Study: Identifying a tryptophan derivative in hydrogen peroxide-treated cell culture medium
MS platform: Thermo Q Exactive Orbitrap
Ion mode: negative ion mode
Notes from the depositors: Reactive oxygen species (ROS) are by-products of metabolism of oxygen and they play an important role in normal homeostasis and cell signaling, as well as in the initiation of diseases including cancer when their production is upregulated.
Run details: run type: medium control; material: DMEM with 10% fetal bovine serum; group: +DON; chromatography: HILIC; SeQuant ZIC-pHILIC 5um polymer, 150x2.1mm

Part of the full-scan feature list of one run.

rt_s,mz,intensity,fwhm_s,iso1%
7,157.0495,1.4e5,10,-
8,116.0706,2.4e5,8,-
8,112.0505,2.4e5,8,-
8,127.0502,2.3e5,8,-
8,165.0400,2.1e5,10,-
8,72.0079,2.0e5,8,-
8,144.9744,1.9e5,32,-
8,142.0499,1.8e5,7,-
8,281.2486,1.8e5,8,-
8,141.0911,1.7e5,11,-
8,158.1258,1.7e5,10,-
8,227.2012,1.6e5,6,-
8,124.0393,1.6e5,11,-
8,211.1335,1.6e5,8,-
8,213.1855,1.6e5,8,-
8,146.0237,1.5e5,11,-
8,80.0107,1.4e5,11,-
8,136.0394,1.3e5,10,-
8,137.1035,1.3e5,8,-
8,229.0251,1.3e5,8,-
8,144.0656,1.2e5,10,-
8,130.0499,1.1e5,11,-
8,98.9657,1.1e5,6,-
8,199.0968,1.1e5,11,-
8,199.0756,9.5e4,9,-
8,241.2171,9.3e4,6,-
8,239.0594,8.7e4,12,-
8,156.0657,8.5e4,8,-
8,151.0391,7.7e4,8,-
8,201.1126,7.6e4,8,-
8,239.1286,7.6e4,9,-
8,104.9989,7.4e4,7,-
8,108.0444,7.2e4,11,-
8,129.0658,7.2e4,6,-
8,227.1650,7.1e4,6,-
8,169.0610,6.9e4,7,-
8,150.0551,6.8e4,8,-
8,143.0815,6.7e4,6,-
8,125.0597,6.7e4,15,-
8,158.0813,6.1e4,10,-
8,269.2123,5.8e4,6,-
8,155.0816,5.7e4,6,-
8,277.0117,5.6e4,9,-
8,122.0844,5.5e4,8,-
8,84.9896,5.5e4,12,-
8,183.0768,5.4e4,4,-
8,130.0943,5.1e4,11,-
8,170.0814,5.0e4,10,-
8,253.2171,5.0e4,8,-
8,154.0500,4.8e4,8,-
8,138.0550,4.7e4,10,-
8,141.0183,4.6e4,8,-
8,85.0113,4.4e4,9,-
8,197.1541,4.1e4,10,-
8,149.0598,4.0e4,8,-
8,152.0343,3.5e4,13,-
8,119.0339,3.4e4,18,-
8,140.0819,3.1e4,8,-
9,146.9650,1.3e5,16,-
9,116.0787,1.3e5,10,-
9,93.0166,1.2e5,8,-
9,162.0188,1.1e5,8,-
9,144.1101,1.0e5,12,-
9,228.9315,7.6e4,60,-
9,114.0549,6.9e4,42,-
9,171.0192,5.4e4,15,-
9,83.0128,5.1e4,14,-
9,137.0597,4.8e4,9,-
9,135.9441,3.9e4,6,-
9,207.1384,3.2e4,50,-
11,118.9171,6.9e4,9,-
11,163.1119,4.0e4,25,-
11,94.9627,3.2e4,8,-
14,116.9274,2.3e5,14,-
14,93.0335,1.7e5,28,-
14,235.9532,4.3e4,23,-
14,170.9960,2.8e4,37,-
14,117.9276,2.2e4,11,-
16,93.0178,8.9e4,32,-
16,194.9052,6.9e4,13,-
16,235.1700,4.1e4,44,-
17,125.1078,2.4e4,7,-
17,244.9056,2.3e4,13,-
17,107.9330,2.2e4,11,-
19,105.9349,4.9e4,26,-
19,125.8992,2.6e4,25,-
20,194.9392,5.2e4,61,-
21,132.0290,4.7e4,12,-
23,106.0595,1.5e5,12,-
24,143.0351,7.4e4,10,-
25,106.0197,2.2e5,16,-
25,91.0053,3.1e4,98,-
28,234.9320,2.1e4,25,-
30,85.9985,7.9e4,8,-
30,153.0408,5.8e4,21,-
30,73.0158,3.1e4,19,-
30,276.1002,2.6e4,12,-
30,195.0516,2.4e4,12,-
31,272.0187,2.4e4,25,-
33,74.9927,2.1e4,34,-
